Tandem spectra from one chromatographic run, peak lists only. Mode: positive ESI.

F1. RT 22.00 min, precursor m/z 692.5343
164.092 19
165.097 5
692.535 100

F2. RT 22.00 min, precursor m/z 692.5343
164.018 100
165.013 31
673.729 3
674.637 10

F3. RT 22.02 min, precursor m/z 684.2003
147.065 13
149.045 15
207.032 14
221.084 40
223.063 5
225.043 15
239.094 7
266.999 11
281.050 18
285.009 10
299.061 7
341.017 100
355.069 55
359.028 39
400.984 15
429.088 32
475.002 6
665.590 3

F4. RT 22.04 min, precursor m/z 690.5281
164.033 100
164.987 5
431.001 3
432.170 2
433.110 7
434.144 3
435.034 4
549.612 2
672.672 4

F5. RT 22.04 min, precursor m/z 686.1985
147.065 23
149.044 28
207.032 20
221.084 57
223.079 19
225.043 23
281.050 20
341.017 95
342.017 52
343.015 100
355.069 47
356.070 27
357.067 52
359.027 39
360.027 20
361.025 39
429.087 20
431.086 42

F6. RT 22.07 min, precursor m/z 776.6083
183.982 100
184.978 13
185.968 3
688.794 3
740.810 3
757.734 4
758.701 17

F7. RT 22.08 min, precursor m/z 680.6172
95.085 5
97.101 3
121.101 5
145.101 4
243.210 10
260.236 30
261.221 34
278.247 54
279.231 7
296.258 30
314.267 10
366.367 4
384.384 12
468.404 9
626.587 13
644.594 15
662.606 100
680.610 52

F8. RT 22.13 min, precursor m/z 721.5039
184.094 5
380.329 42
437.311 3
439.416 16
566.642 5
579.605 32
580.593 100
581.405 4
619.493 3
653.305 5
662.576 5
665.376 4
675.638 3
685.074 4
685.856 6
702.696 45
703.663 57
704.655 5

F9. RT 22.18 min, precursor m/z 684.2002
147.065 13
149.044 16
207.032 14
221.084 41
223.063 6
225.042 15
239.094 7
266.998 11
281.050 17
285.009 10
295.103 3
299.061 6
341.017 100
355.069 53
359.027 39
400.983 13
429.087 32
475.002 6

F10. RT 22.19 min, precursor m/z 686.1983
147.065 20
149.044 31
207.032 17
221.084 56
223.080 18
225.043 21
281.050 19
341.017 91
342.017 54
343.014 100
355.069 51
356.070 27
357.067 50
359.027 37
360.028 17
361.025 47
429.087 17
431.086 41

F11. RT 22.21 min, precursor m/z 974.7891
111.044 1
143.070 4
974.788 100

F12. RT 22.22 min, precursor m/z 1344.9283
695.536 12
702.435 9
764.771 9
792.771 12
883.584 13
914.793 9
932.569 12
934.893 10
1067.698 17
1124.084 14
1160.306 10
1248.857 11
1261.811 12
1275.757 15
1309.122 17
1312.879 13
1326.857 100
1327.671 20

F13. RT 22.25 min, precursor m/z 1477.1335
956.092 6
974.136 6
988.060 5
991.973 10
1006.009 12
1020.149 6
1023.985 32
1038.047 17
1055.970 68
1069.991 25
1087.966 100
1102.022 16
1120.028 26
1162.041 5
1180.102 8
1186.025 15
1230.152 6
1442.006 9

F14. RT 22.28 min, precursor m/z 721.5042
380.302 46
381.446 6
405.403 5
406.363 5
407.420 5
409.294 9
465.442 6
552.624 5
566.572 7
579.577 16
580.565 100
597.488 5
653.316 7
685.623 12
693.995 4
702.624 34
703.631 72
704.630 7

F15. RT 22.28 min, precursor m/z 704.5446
164.024 100
541.622 3
563.572 35
685.694 3
686.700 7

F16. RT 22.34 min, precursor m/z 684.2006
147.065 14
149.045 17
207.032 15
221.084 38
223.063 5
225.043 16
239.094 7
266.998 13
281.050 16
285.009 10
299.061 7
341.017 100
355.069 45
359.027 39
400.983 13
429.088 20
475.001 4
665.592 4

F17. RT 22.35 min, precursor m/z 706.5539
164.059 100
165.038 28
687.716 3
688.734 5

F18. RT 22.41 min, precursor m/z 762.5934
184.018 100
185.063 8
186.039 3
394.368 3
406.338 7
407.366 3
593.642 2
675.708 6
743.774 5
744.815 15

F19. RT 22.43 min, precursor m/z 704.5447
162.065 2
164.014 100
165.045 5
563.543 29
686.625 4

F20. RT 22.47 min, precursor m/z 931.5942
593.275 51
594.280 5
621.271 17
652.287 40
653.295 100
654.300 10
857.555 4
931.592 35

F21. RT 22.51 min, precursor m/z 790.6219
184.031 100
185.016 18
186.022 6
498.488 2
754.770 5
772.771 59

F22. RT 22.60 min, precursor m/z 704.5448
150.100 3
164.043 100
184.134 3
378.317 3
408.471 3
447.544 4
549.501 2
563.583 69
646.648 2
661.636 2
667.675 4
668.636 9
672.526 2
685.672 25
686.698 69
687.707 5
688.347 7

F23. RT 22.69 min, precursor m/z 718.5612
164.023 40
577.575 100
699.708 4
700.659 8

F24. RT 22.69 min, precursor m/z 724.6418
380.397 7
381.366 2
454.471 2
486.542 8
488.504 100
489.451 11
705.707 3
706.755 7

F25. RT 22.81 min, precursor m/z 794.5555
164.037 100
368.247 4
378.350 3
498.489 3
516.404 6
527.344 5
528.438 8
530.472 2
542.424 3
614.702 11
631.603 6
632.727 4
653.771 3
692.625 9
758.779 6
775.707 3
776.727 91
777.785 3

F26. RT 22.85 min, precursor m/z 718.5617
164.024 23
577.590 100
658.547 3
682.748 2
699.656 10
700.675 18
701.745 2

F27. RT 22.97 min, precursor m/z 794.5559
164.036 45
482.449 7
483.465 15
484.497 8
500.488 14
501.451 32
502.473 19
510.517 8
511.566 15
512.475 10
528.483 25
529.475 48
530.487 39
614.665 7
631.661 5
653.692 5
758.740 10
776.744 100

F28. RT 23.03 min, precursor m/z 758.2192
147.065 26
149.045 33
207.032 14
221.084 42
225.042 15
239.094 7
266.998 8
281.050 100
285.009 6
299.061 39
326.965 14
341.017 72
344.976 8
355.069 38
359.027 28
415.036 46
429.088 15
475.002 5

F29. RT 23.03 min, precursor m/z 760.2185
147.065 39
149.044 51
184.073 36
221.084 56
281.050 100
282.051 38
283.047 47
299.061 39
301.058 18
341.017 54
342.017 26
343.015 43
355.069 28
357.067 26
359.027 22
415.035 28
416.036 19
417.034 41

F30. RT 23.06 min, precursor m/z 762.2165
147.065 12
149.044 18
184.073 100
221.084 14
223.080 10
281.050 21
282.051 16
283.047 28
284.048 9
299.061 9
301.058 10
341.017 8
342.017 11
343.015 20
345.012 7
357.066 12
361.025 9
417.033 13

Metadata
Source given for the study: soil microbial community
Mass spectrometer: LTQ Orbitrap Velos Pro
Study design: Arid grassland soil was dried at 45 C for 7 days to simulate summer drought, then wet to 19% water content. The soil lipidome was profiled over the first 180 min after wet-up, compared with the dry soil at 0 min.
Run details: time: 90 min after wet-up; material: arid grassland soil; treatment: rewetting with water to 19% gravimetric water; method: LC-MS/MS positive mode, reversed-phase lipidomics
Dataset: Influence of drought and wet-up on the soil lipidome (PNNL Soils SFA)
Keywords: soil lipidomics, drought, wet-up
